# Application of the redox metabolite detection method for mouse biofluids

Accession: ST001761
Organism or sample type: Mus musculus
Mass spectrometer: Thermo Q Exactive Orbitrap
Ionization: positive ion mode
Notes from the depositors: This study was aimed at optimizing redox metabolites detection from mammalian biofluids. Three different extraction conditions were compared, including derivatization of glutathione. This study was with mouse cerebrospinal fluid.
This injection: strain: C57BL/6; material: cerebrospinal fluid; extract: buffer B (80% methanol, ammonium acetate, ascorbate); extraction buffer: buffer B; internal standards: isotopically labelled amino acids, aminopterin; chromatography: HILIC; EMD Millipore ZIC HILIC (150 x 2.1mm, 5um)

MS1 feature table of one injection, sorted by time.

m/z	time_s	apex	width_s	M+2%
355.284	518	3.0e4	96	-
339.077	518	2.5e4	15	-
381.297	518	2.4e4	14	-
277.237	518	2.2e4	29	-
210.112	518	2.1e4	20	-
138.091	520	2.6e4	23	-
125.107	521	2.9e4	39	-
612.181	521	2.9e4	50	-
78.067	523	6.6e4	15	-
142.035	523	5.6e4	38	-
494.352	523	4.0e4	33	-
186.185	523	3.0e4	51	-
360.977	523	3.0e4	36	-
217.107	523	2.2e4	9	-
351.158	524	7.6e4	14	-
107.065	524	7.3e4	15	-
275.087	524	7.2e4	15	-
164.029	524	6.4e4	17	-
316.188	524	5.0e4	33	-
159.014	524	3.4e4	14	-
187.035	524	3.0e4	8	-
169.040	524	3.0e4	18	-
395.276	524	2.5e4	21	-
439.220	524	2.5e4	8	-
176.092	524	2.4e4	12	-
217.068	526	4.5e4	11	-
280.043	526	4.0e4	24	-
297.068	526	3.7e4	18	-
419.079	526	3.2e4	26	-
225.022	526	2.6e4	11	-
198.124	526	2.5e4	12	-
175.112	526	2.5e4	17	-
203.045	527	9.5e4	14	-
435.057	527	7.5e4	21	-
230.998	527	3.7e4	12	-
406.985	527	3.1e4	26	-
160.120	527	3.0e4	35	-
509.323	527	3.0e4	24	-
308.028	527	2.9e4	15	-
194.033	527	2.8e4	12	-
